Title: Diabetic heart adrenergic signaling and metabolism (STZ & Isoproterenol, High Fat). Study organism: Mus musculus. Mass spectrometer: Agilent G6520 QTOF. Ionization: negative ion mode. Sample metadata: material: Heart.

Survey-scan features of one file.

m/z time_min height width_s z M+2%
527.323 3.11 8.6e2 7 - -
455.268 3.12 1.2e3 8 - -
469.284 3.12 1.1e3 10 1 -
499.296 3.12 8.6e2 11 - -
227.203 3.12 7.8e2 12 - -
637.212 3.12 6.5e2 64 - -
259.922 3.14 7.5e2 50 - -
441.253 3.16 1.1e3 7 1 -
256.237 3.16 8.7e2 48 - -
330.922 3.17 9.3e2 43 - -
485.281 3.17 7.7e2 6 - -
426.969 3.19 1.4e3 9 - -
249.035 3.19 9.5e2 28 - -
407.159 3.19 8.3e2 13 - -
332.916 3.19 6.4e2 29 - -
332.271 3.19 6.2e2 10 - -
336.898 3.19 5.8e2 19 - -
111.000 3.21 8.7e2 18 - -
272.883 3.21 8.4e2 40 - -
465.133 3.22 1.1e3 7 - -
196.906 3.22 6.2e2 13 - -
613.900 3.22 6.2e2 16 - -
137.036 3.24 6.1e2 8 - -
444.135 3.24 6.1e2 42 - -
210.935 3.24 5.8e2 13 - -
111.002 3.26 6.9e2 23 - -
724.502 3.26 6.9e2 73 - -
135.048 3.26 6.1e2 13 - -
700.502 3.26 5.9e2 15 - -
430.971 3.27 6.6e2 14 - -
239.068 3.31 9.1e2 8 - -
173.956 3.31 6.4e2 15 - -
280.984 3.32 9.5e2 17 - -
162.840 3.32 9.0e2 32 - -
233.042 3.32 7.0e2 21 - -
450.289 3.34 1.4e3 7 1 -
160.843 3.34 8.6e2 68 - -
177.042 3.34 8.0e2 14 - -
314.042 3.37 7.5e2 16 - -
272.886 3.37 7.3e2 30 - -
183.012 3.39 7.4e2 8 - -
325.027 3.41 8.1e2 18 - -
427.124 3.42 8.0e2 5 - -
199.807 3.42 6.9e2 18 - -
291.098 3.44 7.2e2 12 - -
316.878 3.46 6.1e2 7 - -
315.045 3.47 7.3e2 10 - -
444.142 3.47 6.6e2 36 - -
293.177 3.49 5.8e2 26 - -
195.907 3.51 8.4e2 66 - -
389.307 3.51 7.9e2 139 - -
325.032 3.52 7.5e2 7 - -
275.168 3.54 1.2e3 12 - -
208.072 3.54 1.2e3 84 - -
380.978 3.54 6.6e2 37 - -
272.101 3.54 5.8e2 14 - -
272.884 3.56 7.0e2 23 - -
603.960 3.56 5.9e2 82 - -
316.885 3.57 7.2e2 20 - -
180.993 3.57 6.3e2 24 - -
699.497 3.59 1.0e3 135 - -
332.266 3.59 8.5e2 9 - -
193.057 3.59 7.0e2 39 - -
174.061 3.59 6.4e2 58 - -
176.984 3.62 6.0e2 15 - -
290.989 3.64 8.5e2 29 - -
210.073 3.64 6.9e2 23 - -
146.028 3.66 1.0e3 56 - -
177.044 3.66 7.1e2 12 - -
794.945 3.66 6.3e2 33 - -
280.986 3.66 6.0e2 13 - -
198.955 3.67 1.0e3 118 - -
426.132 3.67 6.5e2 32 - -
349.021 3.67 5.8e2 23 - -
367.245 3.69 9.0e2 26 - -
465.133 3.70 1.2e3 50 - -
180.990 3.70 6.4e2 10 - -
392.291 3.72 1.0e3 23 - -
227.204 3.74 6.5e2 11 - -
341.273 3.74 6.3e2 7 - -
316.881 3.74 6.2e2 20 - -
245.185 3.75 6.9e2 13 - -
130.994 3.80 8.7e2 57 - -
428.137 3.82 1.0e3 61 - -
132.869 3.82 5.9e2 37 - -
700.500 3.82 5.9e2 82 - -
210.070 3.84 7.4e2 37 - -
263.006 3.84 6.0e2 10 - -
312.909 3.85 9.3e2 86 - -
613.899 3.85 7.1e2 38 - -
113.024 3.87 6.6e2 41 - -
314.044 3.89 1.1e3 64 - -
171.139 3.89 6.7e2 19 - -
197.809 3.90 1.3e3 193 - -
177.040 3.90 8.4e2 14 - -
329.290 3.90 6.9e2 19 - -
336.900 3.92 6.0e2 30 - -
345.089 3.92 5.8e2 18 - -
265.148 3.94 6.9e2 37 - -
171.104 3.95 6.5e2 9 - -
233.043 3.95 6.3e2 13 - -
249.042 3.97 1.0e3 10 - -
315.046 3.97 6.3e2 7 - -
259.923 3.97 6.1e2 11 - -
191.056 3.97 5.9e2 52 - -
272.884 3.99 8.3e2 18 - -
263.007 3.99 7.5e2 31 - -
233.002 4.00 1.1e3 36 - -
938.995 4.00 8.1e2 90 - -
325.024 4.02 8.5e2 10 - -
245.184 4.02 6.9e2 21 - -
349.019 4.04 8.7e2 38 - -
288.994 4.04 8.2e2 22 - -
407.156 4.04 6.3e2 27 - -
938.004 4.05 8.7e2 109 - -
235.064 4.05 6.8e2 31 - -
390.022 4.07 6.6e2 48 - -
180.991 4.07 6.2e2 8 - -
426.128 4.07 6.0e2 10 - -
444.137 4.09 7.0e2 36 - -
176.985 4.10 7.3e2 18 - -
274.055 4.10 5.8e2 14 - -
157.124 4.12 9.2e2 24 - -
293.179 4.14 1.0e3 17 - -
392.021 4.14 5.8e2 29 - -
249.040 4.15 1.1e3 9 - -
325.030 4.17 9.4e2 65 - -
149.046 4.17 6.7e2 14 - -
316.884 4.17 6.1e2 22 - -
248.046 4.19 1.3e3 21 - -
392.292 4.20 1.2e3 91 - -
257.924 4.20 9.4e2 11 - -
330.921 4.20 8.6e2 20 - -
233.043 4.20 8.4e2 7 - -
253.220 4.22 6.9e2 14 - -
265.032 4.22 6.5e2 31 - -
196.905 4.22 6.4e2 54 - -
427.131 4.27 1.4e3 8 - -
136.935 4.27 1.1e3 99 - -
995.997 4.27 5.7e2 6 - -
367.246 4.32 9.7e2 55 - -
430.976 4.32 6.9e2 45 - -
138.021 4.32 6.9e2 11 - -
828.648 4.35 7.5e2 42 3 -
316.883 4.35 6.2e2 10 - -
257.927 4.40 1.0e3 12 - -
724.498 4.40 6.9e2 44 - -
174.955 4.40 6.1e2 7 - -
160.842 4.42 7.9e2 25 - -
146.030 4.43 1.1e3 7 - -
120.038 4.43 9.6e2 123 - -
447.136 4.43 8.7e2 7 - -
193.059 4.45 8.1e2 14 - -
637.208 4.45 6.2e2 54 - -
330.978 4.48 6.6e2 19 - -
465.140 4.52 1.1e3 6 - -
828.646 4.52 5.9e2 16 - -
274.055 4.52 5.8e2 25 - -
257.924 4.53 9.6e2 44 - -
193.054 4.53 8.8e2 9 - -
275.108 4.55 9.2e2 87 - -
325.188 4.55 5.8e2 7 - -
938.988 4.57 8.3e2 10 - -
176.895 4.58 9.0e2 8 - -
230.989 4.58 7.3e2 30 - -
329.286 4.58 6.6e2 9 - -
195.812 4.60 8.9e2 31 - -
180.993 4.60 5.8e2 11 - -
233.045 4.62 8.9e2 6 - -
330.918 4.63 1.2e3 21 - -
213.186 4.63 1.1e3 14 - -
260.919 4.63 6.3e2 14 - -
132.869 4.63 6.2e2 19 - -
430.975 4.63 6.0e2 8 - -
176.983 4.63 5.9e2 17 - -
407.159 4.63 5.9e2 10 - -
1010.003 4.65 1.0e3 350 - -
171.139 4.65 7.1e2 16 - -
299.202 4.65 6.0e2 5 - -
1019.959 4.65 5.8e2 26 - -
269.217 4.67 1.1e3 8 - -
1017.962 4.67 9.2e2 351 - -
299.254 4.67 7.4e2 8 - -
196.904 4.67 7.3e2 23 - -
153.023 4.70 1.0e3 8 - -
259.923 4.70 9.8e2 8 - -
294.140 4.70 8.6e2 13 - -
403.197 4.73 7.6e2 14 - -
265.147 4.75 1.0e3 65 - -
299.258 4.75 1.0e3 10 - -
938.995 4.75 8.1e2 43 - -
233.001 4.77 1.3e3 73 - -
135.033 4.77 7.8e2 26 - -
195.906 4.78 9.2e2 64 - -
430.978 4.78 6.1e2 19 - -
325.026 4.80 1.0e3 8 - -
336.898 4.80 7.2e2 58 - -
636.212 4.80 5.7e2 90 - -
180.989 4.82 9.6e2 16 - -
275.104 4.82 9.1e2 23 - -
465.122 4.82 8.7e2 8 1 -
202.055 4.82 6.0e2 96 - -
193.056 4.83 9.8e2 23 - -
312.908 4.85 8.7e2 63 - -
316.881 4.85 6.7e2 38 - -
367.241 4.85 6.5e2 17 - -
647.465 4.85 6.1e2 47 - -
325.187 4.85 5.9e2 29 - -
330.922 4.87 7.0e2 9 - -
318.881 4.87 6.0e2 29 - -
152.938 4.88 6.5e2 8 - -
828.651 4.92 6.3e2 55 1 -
274.053 4.93 9.0e2 54 - -
199.806 4.93 8.8e2 42 - -
196.906 4.93 6.5e2 4 - -
160.842 4.97 8.1e2 71 - -
210.930 4.97 8.0e2 16 - -
280.987 4.97 7.0e2 12 - -
256.238 4.97 6.7e2 16 - -
302.929 4.97 6.0e2 37 - -
195.813 5.00 9.6e2 26 - -
367.245 5.00 8.6e2 24 - -
249.038 5.03 9.6e2 40 - -
938.986 5.03 6.9e2 22 - -
176.982 5.03 6.2e2 44 - -
312.912 5.06 7.0e2 11 - -
286.913 5.08 1.0e3 92 - -
828.989 5.08 6.6e2 41 - -
233.043 5.10 8.7e2 66 - -
280.984 5.10 6.9e2 33 - -
444.132 5.10 6.8e2 9 - -
185.153 5.11 9.2e2 12 - -
637.209 5.11 6.9e2 119 - -
111.001 5.11 5.9e2 25 - -
422.231 5.13 1.1e3 190 - -
259.923 5.13 7.1e2 30 - -
430.974 5.13 6.0e2 26 - -
177.041 5.15 1.0e3 56 - -
293.178 5.15 1.0e3 18 - -
392.294 5.16 7.4e2 15 - -
289.060 5.18 1.3e3 41 - -
599.235 5.21 8.8e2 44 - -
316.885 5.21 8.7e2 30 - -
256.235 5.21 6.6e2 16 - -
281.249 5.21 5.9e2 11 - -
635.205 5.23 9.6e2 9 - -
710.944 5.23 5.7e2 48 - -
193.057 5.25 8.3e2 23 - -
272.884 5.26 1.0e3 44 - -
724.498 5.26 6.8e2 33 - -
176.897 5.28 1.2e3 58 - -
530.967 5.30 5.8e2 33 - -
263.009 5.31 5.9e2 17 - -
325.028 5.33 1.0e3 28 - -
136.934 5.33 9.2e2 26 - -
444.132 5.33 6.0e2 14 - -
938.004 5.35 9.5e2 102 - -
367.241 5.35 7.3e2 12 - -
889.965 5.36 6.0e2 36 - -
345.090 5.36 5.9e2 5 - -
146.028 5.38 1.2e3 132 - -
603.964 5.38 7.3e2 23 - -
176.898 5.41 1.1e3 31 - -
249.038 5.41 9.4e2 38 - -
230.985 5.41 8.0e2 9 - -
330.919 5.46 9.0e2 39 - -
330.978 5.46 8.5e2 42 - -
332.272 5.46 7.1e2 7 - -
312.907 5.48 7.7e2 13 - -
173.958 5.48 6.5e2 62 - -
195.906 5.51 1.2e3 66 - -
275.108 5.51 1.1e3 63 - -
465.134 5.51 9.4e2 7 - -
828.987 5.53 7.9e2 27 - -
699.496 5.55 9.8e2 80 - -
480.973 5.55 5.7e2 8 - -
198.955 5.56 1.0e3 62 - -
111.000 5.56 6.1e2 29 - -
177.042 5.58 1.0e3 34 - -
176.980 5.58 7.4e2 9 - -
259.922 5.60 7.3e2 39 - -
256.238 5.61 8.0e2 36 - -
257.922 5.63 6.9e2 10 - -
325.030 5.66 9.9e2 24 - -
330.918 5.66 9.6e2 36 - -
195.811 5.69 9.9e2 83 - -
315.256 5.69 9.1e2 21 - -
196.904 5.69 7.7e2 11 - -
938.992 5.71 8.2e2 35 - -
234.999 5.71 6.3e2 28 - -
291.103 5.73 6.2e2 13 - -
392.292 5.74 1.1e3 80 - -
745.926 5.76 7.0e2 71 - -
271.099 5.78 1.4e3 13 - -
312.912 5.78 7.8e2 20 - -
137.894 5.78 6.2e2 20 - -
227.201 5.79 8.0e2 51 - -
289.118 5.79 6.2e2 10 - -
210.932 5.84 7.8e2 57 - -
345.095 5.84 6.9e2 9 - -
289.121 5.88 8.2e2 12 - -
828.647 5.88 7.1e2 39 - -
199.805 5.89 6.8e2 46 - -
332.272 5.93 6.4e2 24 - -
312.908 5.94 1.0e3 21 - -
227.202 5.94 8.6e2 24 - -
280.984 5.94 5.7e2 18 - -
406.159 5.96 1.2e3 141 - -
674.486 5.98 7.1e2 62 - -
249.041 5.99 8.7e2 18 - -
171.137 5.99 7.8e2 40 - -
636.211 6.01 6.8e2 8 - -
325.029 6.03 1.0e3 25 - -
263.009 6.03 6.3e2 6 - -
198.954 6.06 7.8e2 17 - -
196.904 6.08 8.0e2 15 - -
281.250 6.09 5.8e2 24 - -
233.045 6.11 9.2e2 12 - -
407.162 6.11 6.7e2 20 - -
465.128 6.13 9.5e2 7 - -
174.060 6.13 6.4e2 43 - -
599.232 6.14 6.5e2 38 - -
828.653 6.14 5.8e2 26 - -
221.082 6.16 9.1e2 12 - -
291.097 6.16 6.1e2 8 - -
195.810 6.18 9.2e2 4 - -
176.983 6.18 6.0e2 51 - -
599.239 6.18 5.8e2 23 - -
316.881 6.19 6.6e2 30 - -
249.037 6.21 8.8e2 11 - -
367.245 6.21 6.8e2 24 - -
329.091 6.21 5.7e2 7 - -
289.064 6.24 1.2e3 8 - -
257.929 6.24 6.4e2 6 - -
208.072 6.26 1.3e3 73 - -
263.008 6.26 5.9e2 5 - -
312.910 6.27 7.5e2 21 - -
116.071 6.27 6.2e2 20 - -
249.039 6.29 7.7e2 36 - -
636.215 6.29 6.6e2 16 - -
136.932 6.31 8.1e2 12 - -
256.236 6.31 6.9e2 54 - -
177.042 6.34 1.0e3 23 - -
235.000 6.34 5.7e2 31 - -
289.059 6.37 1.3e3 33 1 -
275.105 6.37 7.4e2 15 - -
233.041 6.44 8.8e2 16 - -
136.934 6.46 1.2e3 83 - -
345.088 6.46 6.6e2 9 - -
336.897 6.47 7.7e2 41 - -
828.645 6.47 6.9e2 34 - -
828.990 6.47 6.4e2 43 - -
871.626 6.49 8.2e2 65 - -
280.983 6.49 7.6e2 19 - -
210.931 6.49 6.3e2 14 - -
332.269 6.51 6.2e2 31 - -
380.977 6.52 6.2e2 8 - -
227.203 6.52 6.1e2 9 - -
469.368 6.56 8.3e2 15 - -
132.867 6.57 6.4e2 26 - -
330.979 6.57 5.9e2 6 - -
380.975 6.57 5.8e2 17 - -
198.957 6.59 9.7e2 9 - -
233.046 6.59 8.8e2 17 - -
144.111 6.61 6.8e2 15 - -
316.882 6.62 7.3e2 82 - -
332.919 6.64 6.4e2 29 - -
195.811 6.66 1.0e3 52 - -
938.005 6.66 1.0e3 115 - -
345.092 6.66 8.2e2 44 - -
193.055 6.66 7.3e2 32 - -
176.983 6.66 5.8e2 7 - -
443.134 6.69 1.3e3 33 1 -
174.061 6.69 6.6e2 18 - -
209.070 6.69 6.1e2 25 - -
325.027 6.71 1.1e3 29 - -
274.052 6.71 5.9e2 45 - -
272.884 6.72 8.4e2 87 - -
177.042 6.74 9.0e2 46 - -
157.123 6.76 8.8e2 50 - -
265.030 6.76 6.7e2 23 - -
271.099 6.79 1.3e3 13 - -
233.042 6.79 8.5e2 13 - -
871.628 6.79 8.3e2 59 - -
259.922 6.79 7.4e2 55 - -
465.153 6.81 6.5e2 7 - -
208.937 6.82 1.1e3 20 - -
241.216 6.82 5.9e2 33 - -
272.882 6.84 9.3e2 8 - -
599.234 6.84 8.1e2 140 - -
176.981 6.84 6.9e2 19 - -
227.200 6.86 5.7e2 22 - -
699.495 6.89 9.9e2 79 1 -
233.045 6.89 8.3e2 6 - -
217.106 6.89 6.5e2 21 - -
210.931 6.91 7.1e2 30 - -
336.901 6.91 5.9e2 19 - -
329.094 6.92 8.0e2 14 - -
332.270 6.94 5.9e2 16 - -
230.987 6.95 6.2e2 16 - -
